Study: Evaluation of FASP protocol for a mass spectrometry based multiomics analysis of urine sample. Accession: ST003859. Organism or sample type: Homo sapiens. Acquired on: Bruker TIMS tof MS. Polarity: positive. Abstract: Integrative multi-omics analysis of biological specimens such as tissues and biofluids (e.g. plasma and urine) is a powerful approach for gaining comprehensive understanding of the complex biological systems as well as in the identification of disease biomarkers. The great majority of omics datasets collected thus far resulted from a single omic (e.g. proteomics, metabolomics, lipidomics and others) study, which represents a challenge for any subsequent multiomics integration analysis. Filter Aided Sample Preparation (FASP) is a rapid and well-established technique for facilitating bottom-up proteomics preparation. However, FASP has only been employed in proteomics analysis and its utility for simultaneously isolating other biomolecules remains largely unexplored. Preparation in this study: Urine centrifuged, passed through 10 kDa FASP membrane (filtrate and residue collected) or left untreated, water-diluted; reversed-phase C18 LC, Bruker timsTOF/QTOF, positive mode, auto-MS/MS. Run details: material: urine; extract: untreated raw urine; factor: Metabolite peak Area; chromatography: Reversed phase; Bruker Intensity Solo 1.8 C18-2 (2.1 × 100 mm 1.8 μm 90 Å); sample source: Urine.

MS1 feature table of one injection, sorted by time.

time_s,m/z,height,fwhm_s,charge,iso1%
446,352.206,3.5e3,5,-,-
446,333.113,2.0e3,9,1,28
446,355.096,1.9e3,18,-,-
446,523.210,3.8e3,7,1,29
447,301.117,4.8e3,7,1,24
447,277.150,3.2e3,7,-,-
447,323.119,2.8e3,6,-,-
447,369.147,2.6e3,9,-,-
447,121.026,2.6e3,7,-,-
447,482.158,2.2e3,7,1,34
447,256.187,2.1e3,5,-,-
447,218.039,2.0e3,6,-,-
447,361.134,7.8e3,6,1,24
447,331.149,2.0e3,8,-,-
447,238.177,2.0e3,5,-,-
447,393.073,1.8e3,8,-,-
447,360.233,1.8e3,5,-,-
448,195.062,3.8e3,8,-,-
448,369.112,3.5e3,7,-,-
448,371.092,3.5e3,9,-,-
448,298.160,2.0e3,4,-,-
448,351.064,1.9e3,8,-,-
449,70.064,4.7e3,6,-,-
449,338.082,2.8e3,7,-,-
449,182.078,2.5e3,8,-,-
449,118.063,2.2e3,8,-,-
449,264.083,2.0e3,8,-,-
449,192.063,1.8e3,8,-,-
449,405.075,7.7e3,8,-,-
449,414.197,3.2e3,5,1,34
449,144.042,2.3e3,4,-,-
449,146.058,2.2e3,8,-,-
449,285.120,1.9e3,9,-,-
449,313.139,1.8e3,8,-,-
450,225.156,5.9e3,7,1,15
450,213.109,4.8e3,5,-,-
450,304.153,4.2e3,4,-,-
450,243.167,2.1e3,9,-,-
450,281.109,5.7e3,7,1,23
450,360.207,5.1e3,4,-,-
450,303.091,2.9e3,7,-,-
450,179.067,2.1e3,8,-,-
450,189.052,2.1e3,6,-,-
450,76.038,1.9e3,9,-,-
451,391.094,3.9e3,6,1,24
451,468.235,2.3e3,5,1,47
452,372.232,9.7e3,5,1,25
452,316.150,2.6e3,8,-,-
452,388.263,2.3e3,4,-,-
452,427.057,3.2e3,8,1,26
452,368.201,2.3e3,5,-,-
452,241.102,1.8e3,7,-,-
452,347.128,1.7e3,9,-,-
453,358.217,4.7e3,11,1,24
453,612.238,2.6e3,6,1,44
453,559.267,2.3e3,5,-,-
453,406.079,2.2e3,8,-,-
453,331.097,2.2e3,8,-,-
453,205.083,3.9e3,13,-,-
453,277.113,3.6e3,7,1,21
453,354.222,2.4e3,6,-,-
453,446.141,2.2e3,6,1,40
453,73.027,2.0e3,10,-,-
454,227.172,3.7e3,5,1,21
454,210.073,2.6e3,7,-,-
454,292.114,2.0e3,8,-,-
454,235.093,1.8e3,20,-,-
454,135.042,3.1e3,7,-,-
454,220.133,2.2e3,3,-,-
454,411.121,2.0e3,8,-,-
455,387.120,4.4e3,9,1,17
455,342.197,3.6e3,11,-,-
455,157.062,2.3e3,7,-,-
455,145.062,1.9e3,7,-,-
456,480.179,6.9e3,6,1,27
456,185.057,6.7e3,7,-,-
456,203.067,5.1e3,7,1,17
456,238.104,3.8e3,8,-,-
456,248.088,3.6e3,8,-,-
456,62.059,3.3e3,7,-,-
456,239.136,2.8e3,7,-,-
456,383.125,2.8e3,19,-,-
456,159.026,2.5e3,9,-,-
456,373.142,2.2e3,8,-,-
456,237.181,2.1e3,7,-,-
456,177.036,1.9e3,7,-,-
456,214.055,1.8e3,7,-,-
456,189.109,1.8e3,8,-,-
456,85.027,1.8e3,13,-,-
456,592.163,1.8e3,6,1,29
456,369.233,8.9e3,6,1,25
456,231.062,7.3e3,7,-,-
456,350.082,6.6e3,7,-,-
456,433.107,6.3e3,8,1,33
456,174.052,4.6e3,7,-,-
456,173.057,3.7e3,7,-,-
456,327.103,2.4e3,8,-,-
456,107.047,1.9e3,6,-,-
456,382.109,1.9e3,4,-,-
457,257.077,4.0e3,8,1,20
